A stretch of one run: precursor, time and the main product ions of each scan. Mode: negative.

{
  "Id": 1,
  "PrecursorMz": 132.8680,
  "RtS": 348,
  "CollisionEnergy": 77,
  "ions": {"62.0708": 3, "132.8682": 100}
}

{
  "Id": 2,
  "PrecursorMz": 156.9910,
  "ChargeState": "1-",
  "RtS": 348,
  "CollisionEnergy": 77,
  "ions": {"59.0140": 100}
}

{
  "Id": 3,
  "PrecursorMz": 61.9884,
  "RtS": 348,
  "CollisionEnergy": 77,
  "ions": {"45.9936": 6, "61.9885": 100}
}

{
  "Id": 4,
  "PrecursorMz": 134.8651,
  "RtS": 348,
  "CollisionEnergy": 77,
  "ions": {"97.1127": 2, "125.0109": 2, "134.8657": 100}
}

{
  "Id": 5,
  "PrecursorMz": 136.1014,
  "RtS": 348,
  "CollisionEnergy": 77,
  "ions": {"53.8789": 6, "90.2392": 7, "101.9729": 7, "136.1005": 100}
}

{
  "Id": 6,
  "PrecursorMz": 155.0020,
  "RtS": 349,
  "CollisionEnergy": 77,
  "ions": {"63.2756": 37, "111.0202": 100}
}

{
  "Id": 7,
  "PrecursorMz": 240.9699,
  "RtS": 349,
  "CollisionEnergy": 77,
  "ions": {"59.0139": 100, "91.7111": 10, "116.5404": 10}
}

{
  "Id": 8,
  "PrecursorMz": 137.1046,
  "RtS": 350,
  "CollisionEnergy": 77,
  "ions": {"46.0016": 1, "137.1048": 100}
}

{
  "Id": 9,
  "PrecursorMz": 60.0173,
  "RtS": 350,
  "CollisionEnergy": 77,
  "ions": {"60.0173": 100}
}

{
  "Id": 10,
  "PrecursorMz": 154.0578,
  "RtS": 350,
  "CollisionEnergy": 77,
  "ions": {"40.8868": 5, "47.9995": 100, "65.0985": 6, "68.1667": 6, "73.6319": 5, "117.3844": 5, "122.6720": 5}
}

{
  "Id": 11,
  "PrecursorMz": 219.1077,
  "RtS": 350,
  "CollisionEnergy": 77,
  "ions": {"59.0141": 14, "61.6619": 12, "66.4674": 10, "73.8484": 10, "100.8102": 9, "137.1047": 100, "140.8580": 13}
}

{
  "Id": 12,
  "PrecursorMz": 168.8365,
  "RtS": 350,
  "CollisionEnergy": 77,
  "ions": {"65.7263": 95, "68.8962": 91, "112.9729": 95, "162.2831": 100}
}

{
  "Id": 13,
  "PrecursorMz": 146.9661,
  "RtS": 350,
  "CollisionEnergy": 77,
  "ions": {"45.9935": 2, "61.9885": 100, "71.0506": 2}
}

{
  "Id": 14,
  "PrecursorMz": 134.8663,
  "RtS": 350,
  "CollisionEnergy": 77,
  "ions": {"43.5979": 2, "44.6016": 2, "54.3341": 2, "60.8912": 2, "61.8700": 2, "71.7677": 2, "104.8288": 2, "134.8657": 100}
}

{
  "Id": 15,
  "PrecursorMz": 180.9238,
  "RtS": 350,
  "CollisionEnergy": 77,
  "ions": {"41.7881": 15, "52.1163": 15, "56.7413": 14, "75.8549": 14, "83.0253": 100, "92.7971": 15, "93.9433": 17}
}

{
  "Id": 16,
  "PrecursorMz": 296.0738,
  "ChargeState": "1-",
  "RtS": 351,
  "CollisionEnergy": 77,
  "ions": {"61.9885": 100}
}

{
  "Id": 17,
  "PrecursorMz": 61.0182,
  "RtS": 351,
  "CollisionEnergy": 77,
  "ions": {"48.0183": 1, "61.0182": 100}
}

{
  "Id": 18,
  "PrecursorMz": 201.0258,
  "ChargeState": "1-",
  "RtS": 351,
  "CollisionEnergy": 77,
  "ions": {"59.0140": 100, "157.0364": 5, "201.0261": 5}
}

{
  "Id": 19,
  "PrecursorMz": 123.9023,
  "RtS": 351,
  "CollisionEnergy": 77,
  "ions": {"40.4609": 6, "50.7776": 6, "55.3325": 7, "62.9568": 6, "78.5076": 7, "95.2043": 6, "123.9022": 100}
}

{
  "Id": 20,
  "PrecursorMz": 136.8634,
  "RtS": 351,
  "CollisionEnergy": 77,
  "ions": {"62.9355": 6, "72.0360": 7, "90.0959": 6, "136.8629": 100}
}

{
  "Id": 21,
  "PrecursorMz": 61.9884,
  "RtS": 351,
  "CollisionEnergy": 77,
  "ions": {"45.9936": 6, "61.9885": 100}
}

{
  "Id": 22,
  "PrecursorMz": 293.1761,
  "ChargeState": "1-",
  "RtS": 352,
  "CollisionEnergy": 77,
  "ions": {"71.0141": 11, "192.1145": 4, "220.1473": 51, "221.1550": 100, "236.1058": 75, "282.2635": 5}
}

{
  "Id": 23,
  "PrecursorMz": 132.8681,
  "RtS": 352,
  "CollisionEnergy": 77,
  "ions": {"41.9224": 2, "41.9592": 2, "71.0139": 2, "132.8682": 100}
}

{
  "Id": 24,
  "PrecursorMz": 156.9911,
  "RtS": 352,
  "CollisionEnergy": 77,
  "ions": {"57.3050": 6, "59.0140": 100, "66.5819": 6}
}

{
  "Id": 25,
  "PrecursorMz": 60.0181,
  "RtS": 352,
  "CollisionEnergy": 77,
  "ions": {"60.0173": 100}
}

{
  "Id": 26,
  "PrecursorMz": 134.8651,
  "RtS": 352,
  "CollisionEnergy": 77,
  "ions": {"117.0557": 2, "134.8656": 100}
}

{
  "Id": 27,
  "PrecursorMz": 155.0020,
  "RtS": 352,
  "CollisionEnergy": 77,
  "ions": {"41.1631": 89, "46.1609": 84, "73.2647": 99, "74.0023": 100, "85.3001": 86, "111.0204": 98}
}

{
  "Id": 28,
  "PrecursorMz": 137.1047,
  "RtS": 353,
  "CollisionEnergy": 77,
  "ions": {"46.0016": 1, "90.0959": 1, "137.1048": 100}
}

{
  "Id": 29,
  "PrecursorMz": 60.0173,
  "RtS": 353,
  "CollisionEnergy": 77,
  "ions": {"60.0173": 100}
}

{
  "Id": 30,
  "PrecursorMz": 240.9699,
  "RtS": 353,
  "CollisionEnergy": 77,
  "ions": {"59.0139": 100, "76.5692": 8, "112.3058": 7, "232.4239": 7}
}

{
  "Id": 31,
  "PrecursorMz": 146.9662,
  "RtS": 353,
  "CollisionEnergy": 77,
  "ions": {"46.2250": 3, "61.9884": 100, "71.0503": 6, "101.2609": 3}
}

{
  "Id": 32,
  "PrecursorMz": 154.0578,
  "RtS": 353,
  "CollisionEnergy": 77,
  "ions": {"40.5803": 4, "45.2972": 3, "45.5530": 4, "47.0627": 3, "47.9995": 100, "82.5380": 4, "123.8251": 3}
}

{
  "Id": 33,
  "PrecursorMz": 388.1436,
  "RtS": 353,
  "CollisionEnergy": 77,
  "ions": {"83.1075": 92, "127.1146": 100, "136.0351": 96, "272.7523": 93}
}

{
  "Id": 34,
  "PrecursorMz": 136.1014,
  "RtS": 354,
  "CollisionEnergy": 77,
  "ions": {"63.2902": 9, "80.8275": 11, "136.1010": 100}
}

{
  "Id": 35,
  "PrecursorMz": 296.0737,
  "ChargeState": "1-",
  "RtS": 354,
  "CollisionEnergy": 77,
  "ions": {"61.9885": 100}
}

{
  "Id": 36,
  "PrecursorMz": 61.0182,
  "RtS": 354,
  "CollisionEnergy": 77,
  "ions": {"61.0182": 100}
}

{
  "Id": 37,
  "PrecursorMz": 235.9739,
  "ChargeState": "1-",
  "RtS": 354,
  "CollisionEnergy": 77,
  "ions": {"59.0140": 100, "72.0704": 6, "77.8948": 6, "192.1169": 10}
}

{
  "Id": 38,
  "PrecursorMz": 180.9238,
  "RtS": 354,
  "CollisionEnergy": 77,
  "ions": {"41.0146": 17, "42.0332": 12, "83.0254": 100, "110.0682": 14, "180.9246": 18}
}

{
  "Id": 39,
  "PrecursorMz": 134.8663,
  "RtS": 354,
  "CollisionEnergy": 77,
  "ions": {"65.3105": 2, "119.0259": 2, "134.8656": 100}
}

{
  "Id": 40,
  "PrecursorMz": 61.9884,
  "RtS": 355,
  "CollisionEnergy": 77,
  "ions": {"45.9935": 6, "61.9885": 100}
}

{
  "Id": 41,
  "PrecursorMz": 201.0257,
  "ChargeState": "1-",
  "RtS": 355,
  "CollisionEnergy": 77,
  "ions": {"59.0139": 100, "157.0358": 7, "201.0265": 8}
}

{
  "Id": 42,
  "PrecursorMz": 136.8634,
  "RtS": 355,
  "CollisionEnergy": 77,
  "ions": {"136.8628": 10, "137.1048": 100, "137.1503": 1}
}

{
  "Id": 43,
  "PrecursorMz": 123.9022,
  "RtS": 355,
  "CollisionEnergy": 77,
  "ions": {"44.8923": 6, "91.9240": 6, "105.9591": 8, "123.9022": 100}
}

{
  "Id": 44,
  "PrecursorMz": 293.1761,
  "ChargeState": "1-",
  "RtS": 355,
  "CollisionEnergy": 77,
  "ions": {"71.0141": 6, "95.1277": 5, "143.0775": 4, "192.1163": 6, "193.1594": 6, "220.1473": 42, "221.1550": 100, "225.7933": 5, "236.1056": 55}
}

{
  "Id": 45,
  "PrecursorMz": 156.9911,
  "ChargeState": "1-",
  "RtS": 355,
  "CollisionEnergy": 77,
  "ions": {"59.0139": 100, "77.6618": 6, "80.6519": 5, "88.0144": 6, "120.4790": 5, "147.0611": 5}
}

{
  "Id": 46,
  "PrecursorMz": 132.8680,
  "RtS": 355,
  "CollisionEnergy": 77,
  "ions": {"41.6208": 2, "41.8664": 2, "64.5955": 2, "132.8681": 100}
}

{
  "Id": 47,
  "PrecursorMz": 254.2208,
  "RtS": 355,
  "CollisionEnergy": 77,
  "ions": {"57.6862": 34, "254.2215": 100}
}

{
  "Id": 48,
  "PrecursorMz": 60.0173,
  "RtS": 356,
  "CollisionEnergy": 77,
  "ions": {"60.0173": 100}
}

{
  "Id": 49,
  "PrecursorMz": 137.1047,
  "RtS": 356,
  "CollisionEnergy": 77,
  "ions": {"46.0016": 1, "137.1047": 100}
}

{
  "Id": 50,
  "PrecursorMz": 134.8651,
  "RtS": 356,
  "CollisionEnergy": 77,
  "ions": {"47.1359": 2, "53.7128": 2, "55.1567": 2, "58.7168": 2, "59.9611": 2, "83.4252": 2, "102.6473": 2, "134.8656": 100}
}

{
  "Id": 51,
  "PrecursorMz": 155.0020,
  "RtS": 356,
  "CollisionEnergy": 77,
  "ions": {"62.4982": 76, "63.3592": 74, "131.1656": 89, "132.8536": 100}
}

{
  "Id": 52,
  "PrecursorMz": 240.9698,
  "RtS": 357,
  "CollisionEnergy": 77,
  "ions": {"59.0139": 100, "87.7550": 9, "111.3295": 7, "205.1425": 8}
}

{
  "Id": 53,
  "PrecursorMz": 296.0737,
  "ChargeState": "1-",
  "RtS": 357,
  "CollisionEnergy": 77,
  "ions": {"61.9885": 100}
}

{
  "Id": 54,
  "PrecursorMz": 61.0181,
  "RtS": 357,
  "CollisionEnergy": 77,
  "ions": {"61.0182": 100}
}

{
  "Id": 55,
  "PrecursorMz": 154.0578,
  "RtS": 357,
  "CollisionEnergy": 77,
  "ions": {"47.9995": 100, "141.9453": 2, "154.0577": 4}
}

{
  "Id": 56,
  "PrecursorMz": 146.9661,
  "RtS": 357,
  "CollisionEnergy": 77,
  "ions": {"56.0861": 5, "61.9885": 100, "71.0505": 12, "83.9201": 5, "145.1452": 4}
}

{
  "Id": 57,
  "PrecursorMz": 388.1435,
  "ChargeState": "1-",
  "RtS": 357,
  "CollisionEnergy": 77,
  "ions": {"63.3889": 57, "94.2145": 82, "143.0469": 100, "185.1189": 61, "357.6058": 64}
}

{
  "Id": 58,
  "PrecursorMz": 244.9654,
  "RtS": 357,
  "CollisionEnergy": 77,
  "ions": {"59.0140": 100, "66.2774": 31, "76.7645": 28, "79.3508": 26, "110.7047": 27, "170.7851": 27, "222.7511": 25}
}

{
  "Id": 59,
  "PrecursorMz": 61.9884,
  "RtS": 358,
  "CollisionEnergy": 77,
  "ions": {"45.9935": 7, "61.9885": 100}
}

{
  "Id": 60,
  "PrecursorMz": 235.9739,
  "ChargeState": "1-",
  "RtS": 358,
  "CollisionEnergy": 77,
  "ions": {"57.4492": 6, "59.0139": 100, "132.6779": 6, "192.1154": 9}
}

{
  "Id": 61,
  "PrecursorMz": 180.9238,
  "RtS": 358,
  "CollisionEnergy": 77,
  "ions": {"52.9190": 14, "83.0252": 100, "97.8316": 12, "180.9243": 16}
}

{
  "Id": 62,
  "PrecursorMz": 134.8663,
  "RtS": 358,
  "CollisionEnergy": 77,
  "ions": {"46.5346": 2, "56.2410": 2, "79.6836": 2, "118.6071": 2, "134.8656": 100}
}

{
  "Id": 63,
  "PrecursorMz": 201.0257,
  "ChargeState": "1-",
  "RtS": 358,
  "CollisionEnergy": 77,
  "ions": {"59.0139": 100, "157.0361": 9, "201.0256": 9}
}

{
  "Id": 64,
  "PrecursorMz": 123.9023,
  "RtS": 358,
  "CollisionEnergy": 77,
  "ions": {"57.9182": 7, "76.8694": 6, "123.9023": 100}
}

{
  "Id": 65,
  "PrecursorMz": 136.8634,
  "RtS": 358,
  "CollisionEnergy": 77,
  "ions": {"46.0015": 6, "93.0347": 8, "136.8631": 100}
}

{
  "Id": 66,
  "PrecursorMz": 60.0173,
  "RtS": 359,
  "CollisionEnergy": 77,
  "ions": {"59.0140": 1, "60.0173": 100}
}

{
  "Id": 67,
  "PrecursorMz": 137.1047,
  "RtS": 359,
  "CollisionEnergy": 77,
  "ions": {"90.0959": 1, "93.0348": 1, "123.9212": 1, "137.1048": 100}
}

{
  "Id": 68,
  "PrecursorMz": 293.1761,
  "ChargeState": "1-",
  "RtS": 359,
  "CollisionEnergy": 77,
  "ions": {"71.0141": 7, "148.0534": 4, "192.1165": 9, "193.1605": 6, "220.1474": 52, "221.1547": 100, "236.1057": 54}
}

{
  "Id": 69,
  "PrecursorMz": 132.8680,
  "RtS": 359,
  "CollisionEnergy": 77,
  "ions": {"44.0531": 2, "57.0347": 2, "132.8681": 100}
}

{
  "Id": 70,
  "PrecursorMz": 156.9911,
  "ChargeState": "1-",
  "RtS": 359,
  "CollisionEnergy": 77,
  "ions": {"59.0140": 100, "62.1870": 7}
}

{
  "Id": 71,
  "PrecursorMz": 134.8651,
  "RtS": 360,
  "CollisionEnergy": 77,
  "ions": {"53.9515": 2, "70.9822": 2, "113.0708": 2, "134.8656": 100}
}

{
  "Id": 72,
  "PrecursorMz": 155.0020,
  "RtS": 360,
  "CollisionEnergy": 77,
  "ions": {"101.1315": 87, "122.9378": 100, "129.9351": 79}
}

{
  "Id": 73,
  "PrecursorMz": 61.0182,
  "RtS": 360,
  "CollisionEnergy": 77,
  "ions": {"61.0182": 100}
}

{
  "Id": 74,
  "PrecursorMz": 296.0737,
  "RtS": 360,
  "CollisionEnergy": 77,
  "ions": {"58.4430": 5, "61.9885": 100, "81.6386": 6, "96.3938": 5, "134.4395": 5, "175.2228": 4, "241.4137": 5, "244.1818": 6}
}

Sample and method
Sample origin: Escherichia coli
MS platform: Thermo Orbitrap Exploris 240
Sample: dose: 4x MIC; time: 2 h; strain: clinical isolate; material: bacterial cell pellet
Title: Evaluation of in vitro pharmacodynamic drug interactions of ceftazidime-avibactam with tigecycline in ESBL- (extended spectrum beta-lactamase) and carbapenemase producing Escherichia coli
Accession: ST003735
